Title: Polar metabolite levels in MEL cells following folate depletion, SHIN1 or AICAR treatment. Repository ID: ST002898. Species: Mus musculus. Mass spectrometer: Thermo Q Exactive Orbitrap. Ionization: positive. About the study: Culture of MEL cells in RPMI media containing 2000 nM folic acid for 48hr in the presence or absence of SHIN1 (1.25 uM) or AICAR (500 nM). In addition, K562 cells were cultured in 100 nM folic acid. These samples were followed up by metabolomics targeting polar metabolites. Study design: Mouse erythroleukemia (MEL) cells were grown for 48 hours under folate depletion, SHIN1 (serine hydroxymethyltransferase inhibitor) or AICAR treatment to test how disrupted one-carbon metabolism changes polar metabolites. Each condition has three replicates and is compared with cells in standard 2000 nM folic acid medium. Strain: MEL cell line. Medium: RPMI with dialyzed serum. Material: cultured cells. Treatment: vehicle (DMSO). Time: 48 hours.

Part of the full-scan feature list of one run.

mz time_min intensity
358.061 2.87 3.2e5
433.107 2.87 2.7e5
274.056 2.87 2.6e5
509.143 2.87 2.5e5
467.132 2.87 2.3e5
145.061 2.90 1.6e6
154.050 2.90 1.6e6
288.083 2.90 1.5e6
239.139 2.90 1.4e6
156.066 2.90 1.4e6
265.108 2.90 9.5e5
202.180 2.90 9.2e5
154.098 2.90 7.6e5
142.050 2.90 7.3e5
202.108 2.90 4.9e5
236.077 2.90 4.2e5
243.062 2.90 4.0e5
285.059 2.90 3.5e5
809.587 2.90 3.2e5
730.575 2.90 3.2e5
324.093 2.90 3.1e5
334.094 2.90 3.1e5
332.097 2.90 3.0e5
756.553 2.90 3.0e5
400.072 2.90 2.9e5
379.099 2.90 2.9e5
145.050 2.90 2.9e5
292.029 2.90 2.8e5
350.125 2.90 2.8e5
87.400 2.90 2.3e5
344.097 2.90 2.2e5
351.120 2.90 1.2e6
262.112 2.90 5.4e5
316.084 2.90 4.8e5
263.076 2.92 1.6e6
199.079 2.92 1.3e6
157.067 2.92 8.9e5
157.054 2.92 8.8e5
97.076 2.92 6.0e5
241.082 2.92 5.4e5
310.113 2.92 4.8e5
334.077 2.92 4.8e5
327.066 2.92 4.4e5
140.034 2.92 4.1e5
203.103 2.92 3.9e5
440.122 2.92 3.5e5
370.078 2.92 3.3e5
174.040 2.92 3.2e5
335.109 2.92 3.1e5
259.056 2.92 2.9e5
285.089 2.93 6.8e5
214.119 2.94 1.1e6
148.051 2.94 1.1e6
252.108 2.94 9.9e5
158.045 2.94 9.4e5
322.113 2.94 6.3e5
285.108 2.94 5.4e5
283.110 2.94 4.6e5
348.140 2.94 3.8e5
136.062 2.94 3.4e5
812.673 2.94 3.4e5
787.666 2.94 2.8e5
91.717 2.94 2.6e5
312.093 2.94 2.4e5
324.056 2.94 2.4e5
341.109 2.95 2.3e5
153.030 2.97 1.8e6
352.105 2.97 1.8e6
242.114 2.97 1.8e6
110.035 2.97 1.7e6
166.061 2.97 1.5e6
237.048 2.97 1.4e6
118.050 2.97 1.3e6
318.080 2.97 1.3e6
179.043 2.97 1.2e6
224.067 2.97 1.2e6
158.058 2.97 1.2e6
315.082 2.97 1.2e6
244.043 2.97 1.2e6
168.077 2.97 7.3e5
437.122 2.97 6.9e5
329.098 2.97 6.3e5
468.116 2.97 5.6e5
235.108 2.97 4.5e5
256.093 2.97 4.4e5
371.089 2.97 3.9e5
148.097 2.97 3.5e5
253.082 2.97 3.3e5
351.108 2.97 3.1e5
357.093 2.97 3.0e5
452.122 2.97 3.0e5
286.311 2.97 2.9e5
200.075 2.97 2.8e5
227.055 2.97 2.8e5
184.097 2.97 2.7e5
230.102 2.97 2.5e5
241.155 2.97 2.4e5
362.109 2.97 2.5e5
235.093 2.99 9.6e5
144.066 2.99 8.3e5
239.088 2.99 7.0e5
276.072 2.99 6.4e5
207.038 2.99 6.3e5
288.135 2.99 3.9e5
245.066 2.99 3.3e5
347.120 2.99 3.1e5
314.181 2.99 3.0e5
173.132 2.99 2.9e5
84.058 2.99 2.8e5
171.040 3.02 1.4e6
242.064 3.02 9.9e5
233.077 3.02 6.3e5
238.083 3.02 6.1e5
273.119 3.02 5.0e5
434.110 3.02 4.3e5
202.083 3.02 3.1e5
274.112 3.02 2.8e5
156.079 3.02 2.8e5
184.044 3.02 2.5e5
201.051 3.04 1.0e6
229.046 3.04 9.5e5
454.136 3.04 7.8e5
226.046 3.04 7.2e5
190.017 3.04 6.5e5
406.028 3.04 5.7e5
442.064 3.04 5.6e5
168.066 3.04 5.1e5
577.132 3.04 3.5e5
279.091 3.04 3.1e5
372.040 3.04 3.1e5
388.087 3.04 3.0e5
276.108 3.04 2.6e5
126.066 3.04 2.6e5
785.653 3.04 2.5e5
424.126 3.04 2.4e5
326.108 3.04 2.4e5
405.032 3.04 2.3e5
295.114 3.04 9.3e5
459.035 3.04 3.0e5
289.056 3.06 1.4e6
229.032 3.06 9.5e5
288.071 3.06 8.9e5
503.133 3.06 7.5e5
274.104 3.06 7.3e5
297.101 3.06 6.3e5
109.040 3.06 5.7e5
340.124 3.06 4.2e5
304.114 3.06 3.9e5
524.143 3.06 3.4e5
541.083 3.06 3.2e5
127.039 3.06 3.2e5
718.538 3.06 3.1e5
207.050 3.06 2.9e5
465.043 3.06 2.7e5
542.080 3.07 6.1e5
456.135 3.07 4.4e5
460.087 3.09 4.1e5
113.023 3.09 3.2e5
324.129 3.09 2.8e5
304.103 3.09 2.6e5
509.130 3.09 8.2e5
527.154 3.09 7.9e5
311.109 3.09 5.7e5
231.061 3.11 8.3e5
115.050 3.11 8.0e5
466.137 3.11 4.5e5
333.006 3.11 2.7e5
134.045 3.14 1.8e6
170.056 3.14 1.1e6
346.077 3.14 1.1e6
291.119 3.14 8.4e5
327.054 3.14 8.1e5
368.119 3.14 8.0e5
511.130 3.14 7.8e5
192.076 3.14 6.4e5
415.116 3.14 6.1e5
97.076 3.14 6.1e5
292.066 3.14 6.0e5
539.141 3.14 5.8e5
233.066 3.14 5.6e5
386.130 3.14 5.3e5
367.135 3.14 5.0e5
334.094 3.14 4.8e5
286.091 3.14 4.8e5
557.164 3.14 4.5e5
350.109 3.14 4.1e5
334.125 3.14 4.0e5
235.081 3.14 4.0e5
321.129 3.14 3.9e5
297.108 3.14 3.8e5
391.085 3.14 3.7e5
284.088 3.14 3.7e5
528.157 3.14 3.5e5
148.061 3.14 3.5e5
244.101 3.14 3.4e5
362.072 3.14 3.3e5
424.090 3.14 3.0e5
177.059 3.14 3.0e5
257.113 3.14 3.0e5
341.119 3.14 2.8e5
158.081 3.14 2.5e5
316.114 3.14 2.4e5
243.134 3.14 2.4e5
255.098 3.14 2.4e5
390.102 3.14 2.2e5
264.072 3.14 1.1e6
431.080 3.14 3.0e5
272.124 3.16 2.0e6
245.113 3.16 1.9e6
277.119 3.16 1.3e6
144.982 3.16 1.1e6
299.088 3.16 1.1e6
248.113 3.16 7.8e5
142.106 3.16 7.7e5
140.082 3.16 6.0e5
223.118 3.16 4.1e5
309.129 3.16 4.0e5
265.103 3.16 3.7e5
612.158 3.16 3.6e5
116.071 3.16 3.5e5
170.118 3.16 3.0e5
284.124 3.16 2.9e5
312.165 3.16 2.7e5
229.155 3.16 2.5e5
215.056 3.16 2.5e5
354.148 3.16 2.3e5
326.049 3.16 2.3e5
251.096 3.16 2.3e5
374.072 3.16 2.3e5
428.098 3.16 4.3e5
187.108 3.18 1.3e6
405.119 3.18 1.1e6
97.040 3.18 1.1e6
223.069 3.18 7.6e5
146.981 3.18 4.8e5
167.093 3.18 4.7e5
90.057 3.18 4.5e5
498.146 3.18 4.4e5
240.179 3.18 4.0e5
226.155 3.18 3.4e5
304.066 3.18 3.3e5
509.093 3.18 2.9e5
322.077 3.18 2.7e5
298.113 3.18 2.5e5
405.132 3.19 5.2e5
170.093 3.21 1.6e6
130.050 3.21 1.5e6
200.072 3.21 1.1e6
216.087 3.21 8.8e5
419.147 3.21 7.5e5
426.125 3.21 6.8e5
193.084 3.21 6.5e5
510.090 3.21 6.0e5
339.140 3.21 4.6e5
146.081 3.21 4.6e5
128.107 3.21 4.3e5
88.039 3.21 3.7e5
374.120 3.21 3.5e5
325.124 3.21 3.4e5
124.040 3.21 3.4e5
84.044 3.21 3.2e5
596.146 3.21 3.1e5
130.159 3.21 2.7e5
374.038 3.21 4.1e5
259.093 3.23 1.8e6
214.069 3.23 1.7e6
295.064 3.23 1.5e6
495.127 3.23 1.5e6
200.056 3.23 1.3e6
306.082 3.23 1.2e6
204.087 3.23 9.8e5
114.055 3.23 9.3e5
340.133 3.23 6.9e5
355.064 3.23 6.6e5
318.135 3.23 5.9e5
601.102 3.23 5.5e5
272.040 3.23 5.0e5
188.092 3.23 4.8e5
232.101 3.23 4.7e5
148.097 3.23 4.4e5
230.114 3.23 4.3e5
72.045 3.23 4.0e5
318.043 3.23 3.8e5
232.093 3.23 3.0e5
298.057 3.23 2.5e5
763.596 3.23 2.4e5
400.153 3.24 4.9e5
302.135 3.24 3.2e5
390.156 3.26 1.1e6
217.087 3.26 1.0e6
198.076 3.26 9.4e5
200.103 3.26 9.4e5
494.130 3.26 8.0e5
282.109 3.26 4.1e5
175.072 3.26 4.1e5
236.113 3.26 3.4e5
146.045 3.26 3.3e5
355.135 3.26 2.5e5
263.088 3.26 2.3e5
297.063 3.26 3.7e5
411.161 3.26 3.0e5
344.082 3.26 2.3e5
384.157 3.28 1.9e6
453.103 3.28 1.3e6
192.097 3.28 1.1e6
236.077 3.28 9.4e5
484.147 3.28 8.1e5
199.108 3.28 5.9e5
469.184 3.28 5.8e5
556.168 3.28 5.1e5
279.135 3.28 4.9e5
161.092 3.28 4.9e5
364.105 3.28 4.8e5
192.100 3.28 4.6e5
511.159 3.28 4.2e5
192.017 3.28 4.0e5
213.099 3.28 3.8e5
261.072 3.28 3.7e5
541.206 3.28 3.4e5
401.100 3.28 3.4e5
286.075 3.28 3.2e5
423.125 3.28 2.6e5
418.163 3.28 2.6e5
386.138 3.28 1.3e6
391.104 3.28 1.3e6
184.108 3.30 2.0e6
278.104 3.30 2.0e6
261.061 3.30 1.2e6
299.105 3.30 8.9e5
437.109 3.30 6.1e5
359.126 3.30 5.7e5
455.131 3.30 5.4e5
206.103 3.30 5.2e5
385.141 3.30 4.6e5
394.116 3.30 4.4e5
243.061 3.30 4.1e5
212.103 3.30 3.9e5
414.082 3.30 3.8e5
343.114 3.30 3.1e5
312.137 3.30 2.6e5
372.107 3.31 4.1e5
398.147 3.33 1.1e6
277.108 3.33 3.4e5
397.150 3.33 3.4e5
209.085 3.33 2.8e5
226.119 3.33 2.7e5
374.092 3.33 2.5e5
508.164 3.33 7.5e5
470.132 3.33 5.5e5
507.168 3.33 3.5e5
500.179 3.35 1.9e6
142.620 3.35 1.5e6
209.053 3.35 1.4e6
194.084 3.35 1.0e6
427.161 3.35 7.6e5
408.114 3.35 7.4e5
226.092 3.35 7.4e5
188.069 3.35 6.7e5
126.055 3.35 6.6e5
275.124 3.35 5.5e5
383.161 3.35 4.7e5
486.090 3.35 4.3e5
442.137 3.35 4.2e5
318.099 3.35 4.0e5
508.077 3.35 3.8e5
785.588 3.35 3.7e5
532.131 3.35 3.5e5
165.014 3.35 3.3e5
145.061 3.35 3.2e5
131.034 3.35 3.1e5
378.120 3.35 3.1e5
279.108 3.35 2.7e5
539.158 3.35 2.3e5
707.541 3.35 2.2e5
370.105 3.35 4.4e5
499.182 3.35 3.7e5
215.017 3.37 1.5e6
344.114 3.37 1.1e6
339.108 3.37 7.4e5
184.085 3.37 3.0e5
290.020 3.37 2.9e5
542.153 3.37 2.2e5
438.105 3.38 8.6e5
287.099 3.38 5.2e5
420.114 3.38 2.5e5
126.066 3.40 1.1e6
434.058 3.40 6.1e5
589.142 3.40 4.7e5
347.054 3.40 4.6e5
367.092 3.40 3.0e5
495.163 3.40 2.8e5
384.131 3.40 2.5e5
277.016 3.42 1.2e6
109.040 3.42 6.8e5
273.060 3.42 6.0e5
345.060 3.42 4.7e5
237.023 3.42 4.6e5
326.099 3.42 4.2e5
307.054 3.42 2.9e5
295.054 3.42 2.5e5
